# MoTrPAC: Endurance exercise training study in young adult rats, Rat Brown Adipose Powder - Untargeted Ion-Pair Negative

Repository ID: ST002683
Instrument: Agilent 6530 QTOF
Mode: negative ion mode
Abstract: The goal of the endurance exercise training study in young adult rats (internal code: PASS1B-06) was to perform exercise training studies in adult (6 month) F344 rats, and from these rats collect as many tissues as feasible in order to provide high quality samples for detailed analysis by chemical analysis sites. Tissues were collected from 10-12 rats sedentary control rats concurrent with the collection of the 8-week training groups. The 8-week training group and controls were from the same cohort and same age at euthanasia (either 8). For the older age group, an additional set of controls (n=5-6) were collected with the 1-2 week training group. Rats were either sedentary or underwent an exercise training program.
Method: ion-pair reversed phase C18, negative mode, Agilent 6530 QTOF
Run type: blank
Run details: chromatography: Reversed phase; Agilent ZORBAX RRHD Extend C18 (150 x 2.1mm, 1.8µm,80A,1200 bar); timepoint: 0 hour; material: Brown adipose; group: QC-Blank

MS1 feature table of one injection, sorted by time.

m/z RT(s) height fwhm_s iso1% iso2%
717.032 820 3.6e3 6 - -
699.027 820 3.5e3 20 - -
716.048 820 3.1e3 44 - -
690.043 820 3.0e3 20 - -
742.047 820 2.9e3 45 - -
792.052 820 2.5e3 30 - -
780.050 820 2.2e3 32 - -
794.055 820 2.2e3 44 - -
788.059 820 2.2e3 26 - -
846.061 820 2.0e3 23 - -
838.060 820 1.9e3 44 - -
850.058 820 1.8e3 43 - -
939.035 820 1.5e3 8 - -
687.027 821 4.2e3 15 - -
719.030 821 3.8e3 17 - -
659.027 821 3.5e3 16 - -
722.048 821 3.3e3 38 - -
710.043 821 3.2e3 45 - -
720.043 821 2.8e3 19 - -
650.029 821 2.6e3 27 - -
638.025 821 2.3e3 9 - -
214.181 821 2.1e3 19 - -
1124.207 821 1.9e3 13 - -
580.024 821 1.8e3 15 - -
635.020 822 3.7e3 17 - -
459.092 822 3.7e3 4 - -
724.045 822 3.0e3 32 - -
736.052 822 3.0e3 38 - -
531.007 822 2.6e3 14 - -
704.051 822 2.4e3 15 - -
799.050 822 2.1e3 6 - -
869.276 822 1.7e3 16 - -
671.028 823 3.2e3 14 - -
607.020 823 2.9e3 16 - -
684.033 823 2.5e3 8 - -
834.053 823 2.4e3 42 - -
768.051 823 2.3e3 18 - -
714.034 823 2.2e3 5 - -
812.020 823 2.1e3 9 - -
480.996 823 2.1e3 9 - -
398.986 823 1.5e3 8 - -
643.022 824 3.3e3 6 - -
764.053 824 2.6e3 12 - -
670.035 824 2.6e3 15 - -
770.055 824 2.4e3 26 - -
827.052 824 2.4e3 22 - -
489.004 824 2.3e3 10 - -
640.034 824 2.2e3 6 - -
732.053 824 2.1e3 5 - -
854.061 824 2.0e3 11 - -
802.053 824 2.0e3 22 - -
517.015 824 1.7e3 11 - -
853.053 824 1.6e3 11 - -
305.022 824 1.5e3 9 - -
341.178 824 1.5e3 6 - -
540.316 825 3.5e3 4 - -
826.032 825 2.8e3 53 - -
539.007 825 2.5e3 9 - -
533.012 825 2.4e3 12 - -
981.961 825 1.9e3 54 - -
816.057 825 1.9e3 13 - -
844.055 825 1.7e3 7 - -
839.041 825 1.5e3 13 - -
717.036 826 3.1e3 14 - -
664.029 826 2.9e3 12 - -
541.000 826 2.5e3 12 - -
812.033 826 2.2e3 9 - -
658.042 826 2.0e3 7 - -
814.048 826 1.9e3 19 - -
580.392 826 1.8e3 10 - -
568.004 826 1.7e3 8 - -
782.480 827 3.8e3 4 - -
280.159 827 3.8e3 92 - -
515.315 827 3.7e3 4 - -
796.495 827 3.6e3 4 - -
629.018 827 3.2e3 10 - -
706.045 827 2.8e3 48 - -
766.052 827 2.5e3 44 79 -
852.066 827 1.5e3 15 - -
141.017 828 4.3e3 17 - -
525.343 828 4.2e3 4 - -
883.047 828 1.7e3 18 - -
759.038 829 3.0e3 12 - -
712.411 829 2.8e3 7 - -
751.050 829 2.7e3 8 - -
748.045 829 2.3e3 10 - -
703.033 829 2.2e3 11 - -
818.059 829 2.2e3 34 - -
829.060 829 1.7e3 7 - -
866.065 829 1.5e3 26 - -
816.063 831 1.7e3 12 - -
513.004 831 1.6e3 7 - -
847.044 831 1.5e3 7 - -
751.032 832 2.7e3 8 - -
1089.028 832 1.9e3 11 - -
648.025 832 1.9e3 5 - -
316.151 832 1.8e3 21 - -
820.052 832 1.6e3 7 - -
1080.950 833 2.1e3 46 - -
579.013 833 2.0e3 8 - -
161.914 833 1.7e3 7 - -
801.051 833 1.5e3 7 - -
711.026 834 2.4e3 7 - -
792.056 834 1.8e3 7 - -
784.052 834 1.7e3 6 - -
858.063 834 1.6e3 41 - -
836.052 834 1.5e3 8 - -
572.311 835 2.2e3 18 - -
997.033 835 2.1e3 13 - -
896.986 835 2.0e3 33 - -
981.956 835 1.9e3 7 - -
951.044 835 1.8e3 6 - -
715.021 835 1.7e3 6 - -
971.045 835 1.7e3 11 - -
1043.052 835 1.5e3 4 - -
985.013 836 3.7e3 8 - -
1011.049 836 2.0e3 10 - -
939.035 836 2.0e3 7 - -
1041.045 836 1.9e3 15 - -
1047.049 836 1.9e3 12 - -
1037.051 836 1.9e3 11 - -
571.006 836 1.9e3 10 - -
484.278 838 2.9e3 20 - -
1165.053 838 2.8e3 13 56 -
1117.054 838 2.5e3 11 - -
1149.053 838 2.5e3 14 - -
1157.063 838 2.5e3 10 - -
1113.056 838 2.4e3 8 - -
1137.058 838 2.4e3 10 - -
1121.055 838 2.4e3 14 - -
1169.054 838 2.3e3 11 - -
1115.054 838 2.3e3 11 - -
954.251 838 2.3e3 8 - -
283.264 838 2.2e3 69 - -
1105.050 838 2.2e3 7 - -
1159.064 838 2.1e3 14 - -
1089.048 838 2.1e3 6 - -
1029.045 838 2.0e3 7 - -
955.042 838 1.9e3 22 - -
979.049 838 1.8e3 5 - -
925.033 838 1.8e3 10 - -
961.036 838 1.8e3 10 - -
993.048 838 1.8e3 13 - -
1023.047 838 1.7e3 11 - -
977.038 838 1.7e3 7 - -
969.042 838 1.7e3 7 - -
843.042 838 1.6e3 7 - -
546.245 841 1.8e3 6 - -
957.001 841 1.7e3 8 - -
905.000 841 1.5e3 6 - -
391.273 842 3.0e3 17 - -
1031.004 842 2.3e3 8 - -
1046.999 842 2.3e3 5 - -
973.008 842 2.2e3 8 - -
311.118 842 1.8e3 4 - -
1097.006 843 3.1e3 8 - -
1075.009 843 2.7e3 8 - -
1071.006 843 2.6e3 8 - -
399.304 843 2.4e3 16 - -
940.989 843 2.2e3 37 - -
931.000 843 1.8e3 9 - -
648.991 843 1.5e3 5 - -
998.701 843 1.5e3 27 - -
656.027 843 1.5e3 13 - -
402.282 844 3.1e3 47 - -
171.131 844 2.5e3 4 - -
1001.003 844 2.2e3 8 - -
390.293 844 1.8e3 15 - -
1022.013 844 1.6e3 5 - -
1057.005 845 3.5e3 15 - -
1141.006 845 3.1e3 14 - -
1012.991 845 3.0e3 40 - -
896.960 845 2.8e3 14 - -
987.005 845 2.4e3 10 - -
932.995 845 1.7e3 4 - -
938.009 845 1.5e3 9 - -
966.994 846 2.7e3 37 - -
395.129 846 2.4e3 12 - -
698.071 846 1.5e3 12 - -
132.919 847 4.8e3 51 - -
1110.997 847 4.1e3 32 - -
1151.001 847 4.1e3 37 - -
1193.005 847 3.8e3 38 - -
467.265 847 3.7e3 17 - -
1126.994 847 3.4e3 10 - -
115.917 847 3.4e3 59 - -
1043.005 847 2.6e3 15 - -
825.983 847 2.4e3 28 - -
1128.020 847 2.4e3 12 - -
811.977 847 2.3e3 8 - -
1078.017 847 2.3e3 12 - -
726.990 847 1.9e3 21 - -
990.680 847 1.7e3 21 - -
1083.672 847 1.6e3 19 - -
866.989 847 1.5e3 27 - -
1128.998 848 3.6e3 30 - -
1076.999 848 3.2e3 36 - -
1024.986 848 3.0e3 14 - -
295.122 848 2.7e3 10 - -
968.995 848 2.3e3 15 - -
811.972 848 2.2e3 35 - -
131.940 848 2.1e3 58 - -
914.006 848 1.5e3 7 - -
1185.002 849 3.8e3 34 - -
449.312 849 3.3e3 4 - -
1044.994 849 3.2e3 35 - -
974.990 849 2.6e3 36 - -
924.008 849 2.1e3 15 - -
741.005 849 1.8e3 33 - -
894.987 849 1.8e3 39 - -
876.989 849 1.7e3 10 - -
1066.884 849 1.7e3 10 - -
874.977 849 1.6e3 21 - -
542.296 849 1.5e3 13 - -
1114.997 850 4.2e3 30 - -
1181.002 850 4.1e3 30 - -
1157.000 850 4.0e3 31 - -
1189.004 850 3.9e3 39 - -
1143.000 850 3.9e3 35 - -
1102.993 850 3.7e3 32 - -
1132.998 850 3.7e3 36 - -
1032.994 850 3.6e3 33 - -
1072.991 850 3.3e3 10 - -
1036.992 850 3.2e3 33 - -
1174.001 850 3.0e3 12 - -
1002.994 850 3.0e3 27 - -
1000.991 850 2.7e3 25 - -
352.231 850 2.6e3 44 - -
958.004 850 2.1e3 10 - -
916.980 850 2.1e3 10 - -
485.258 850 2.0e3 23 - -
1165.874 850 1.9e3 22 - -
1161.000 851 4.1e3 38 - -
1139.000 851 3.9e3 32 - -
1178.999 851 3.8e3 30 - -
1186.999 851 3.8e3 29 - -
1090.995 851 3.8e3 33 - -
1124.994 851 3.8e3 26 - -
1092.998 851 3.5e3 34 - -
1106.999 851 3.4e3 34 - -
1124.155 851 3.3e3 25 - -
1066.995 851 3.3e3 35 - -
1014.990 851 3.2e3 35 - -
1050.993 851 3.1e3 27 - -
472.240 851 2.9e3 24 - -
938.987 851 2.9e3 38 - -
934.985 851 2.2e3 30 - -
926.986 851 2.0e3 36 - -
161.907 851 1.9e3 46 - -
914.975 851 1.8e3 10 - -
1168.999 851 4.2e3 31 - -
1060.994 851 3.8e3 32 - -
1058.995 851 3.8e3 31 - -
1140.998 851 3.7e3 34 - -
1074.995 851 3.7e3 32 - -
1048.997 851 3.5e3 37 - -
1100.998 851 3.5e3 37 - -
1022.992 851 3.2e3 35 - -
1026.995 851 3.2e3 37 - -
1010.993 851 3.0e3 36 - -
970.989 851 2.8e3 35 - -
958.992 851 2.6e3 39 - -
447.298 851 2.4e3 7 - -
948.992 851 2.3e3 42 - -
942.991 851 2.0e3 19 - -
932.002 851 1.9e3 13 - -
546.236 851 1.6e3 12 - -
840.984 851 1.6e3 13 - -
1086.999 852 4.8e3 33 - -
694.925 852 4.0e3 4 - -
1154.998 852 3.8e3 32 - -
1096.993 852 3.7e3 31 - -
1056.988 852 3.7e3 15 - -
283.124 852 3.7e3 8 - -
1177.001 852 3.5e3 34 - -
1062.996 852 3.5e3 22 - -
910.971 852 2.9e3 21 - -
994.987 852 2.9e3 30 - -
990.992 852 2.9e3 29 - -
468.265 852 2.5e3 38 - -
498.268 852 2.1e3 10 - -
528.449 852 2.0e3 9 - -
890.985 852 1.6e3 7 - -
573.830 852 1.5e3 18 - -
1148.997 853 4.4e3 19 - -
1191.002 853 4.0e3 33 - -
1197.001 853 4.0e3 40 - -
1153.002 853 4.0e3 36 - -
1144.999 853 3.9e3 28 - -
1173.004 853 3.7e3 35 - -
1175.000 853 3.7e3 37 - -
1054.991 853 3.7e3 27 - -
1163.002 853 3.7e3 34 105 102
1070.995 853 3.6e3 22 - -
1018.992 853 3.1e3 35 - -
1016.995 853 3.1e3 29 - -
1030.992 853 3.0e3 29 - -
996.987 853 3.0e3 31 - -
988.985 853 2.7e3 18 - -
255.223 853 2.5e3 44 - -
950.986 853 2.5e3 39 - -
936.983 853 2.2e3 26 - -
834.009 853 1.6e3 9 - -
872.989 853 1.6e3 24 - -
1187.011 854 4.5e3 19 - -
1121.000 854 4.0e3 33 - -
1072.999 854 4.0e3 24 - -
1179.010 854 4.0e3 19 - -
1064.996 854 3.8e3 33 - -
1183.005 854 3.8e3 34 - -
1195.003 854 3.8e3 34 - -
1146.996 854 3.7e3 34 - -
1054.999 854 3.5e3 17 - -
1068.998 854 3.4e3 39 - -
972.991 854 3.1e3 30 - -
415.334 854 2.9e3 11 - -
918.987 854 2.9e3 34 - -
945.992 854 2.8e3 24 95 -
1039.182 854 2.8e3 21 - -
960.990 854 2.7e3 30 - -
928.990 854 2.5e3 37 - -
943.995 854 2.1e3 14 - -
783.045 854 2.1e3 26 - -
295.126 854 2.0e3 7 - -
924.979 854 2.0e3 11 - -
883.997 854 2.0e3 30 - -
891.995 854 1.8e3 10 - -
874.990 854 1.7e3 26 - -
1137.001 855 4.4e3 32 85 -
1088.993 855 4.0e3 41 - -
1098.999 855 3.9e3 33 - -
1112.995 855 3.9e3 28 - -
1135.001 855 3.7e3 33 - -
1094.999 855 3.5e3 36 96 -
1050.004 855 3.5e3 44 - -
1046.991 855 3.4e3 27 - -
998.994 855 3.2e3 38 91 -
1024.994 855 3.1e3 25 - -
992.000 855 3.0e3 31 - -
986.987 855 2.7e3 32 - -
926.001 855 2.2e3 19 - -
916.992 855 1.7e3 42 - -
936.009 855 1.6e3 16 - -
864.988 855 1.6e3 24 - -
886.985 855 1.5e3 21 - -
1131.000 856 3.8e3 33 - -
1008.992 856 3.3e3 31 - -
954.995 856 2.7e3 34 - -
954.209 856 2.7e3 23 - -
896.968 856 2.3e3 21 - -
893.995 856 1.8e3 16 - -
900.988 856 1.8e3 33 - -
878.982 856 1.6e3 32 - -
1151.859 856 1.6e3 23 - -
888.991 856 1.5e3 18 - -
1034.002 857 4.0e3 39 81 -
1171.000 857 3.9e3 34 87 -
1118.999 857 3.9e3 32 96 -
1028.993 857 3.4e3 28 - -
1192.010 857 3.4e3 44 - -
1020.997 857 3.3e3 26 - -
1042.993 857 3.1e3 35 - -
961.998 857 3.0e3 19 - -
992.991 857 2.8e3 28 - -
912.986 857 2.3e3 39 - -
869.013 857 2.1e3 26 - -
906.993 857 1.8e3 20 - -
542.291 857 1.7e3 42 - -
850.982 857 1.7e3 18 - -
899.990 857 1.7e3 9 - -
1082.667 857 1.6e3 20 230 -
484.255 858 4.6e3 29 - -
1108.996 858 4.4e3 33 81 -
1159.002 858 4.1e3 38 - -
1048.002 858 4.1e3 42 - -
1174.008 858 4.0e3 39 - -
1182.014 858 3.9e3 40 - -
1002.002 858 3.8e3 20 - -
1078.996 858 3.7e3 32 - -
1136.012 858 3.7e3 40 - -
1126.999 858 3.4e3 27 - -
981.992 858 3.4e3 38 - -
984.979 858 3.3e3 27 - -
1005.999 858 3.0e3 46 - -
960.000 858 3.0e3 34 - -
512.287 858 2.4e3 30 - -
958.985 858 2.2e3 17 - -
541.372 858 2.1e3 4 - -
932.985 858 2.1e3 32 - -
901.997 858 2.1e3 29 - -
880.984 858 2.0e3 23 - -
876.978 858 1.9e3 14 - -
1080.007 859 4.2e3 41 - -
1178.012 859 4.0e3 36 - -
1128.008 859 4.0e3 42 - -
1032.005 859 3.9e3 40 - -
1084.008 859 3.8e3 41 98 109
1040.001 859 3.7e3 40 - -
1100.009 859 3.7e3 39 - -
1176.011 859 3.7e3 42 - -
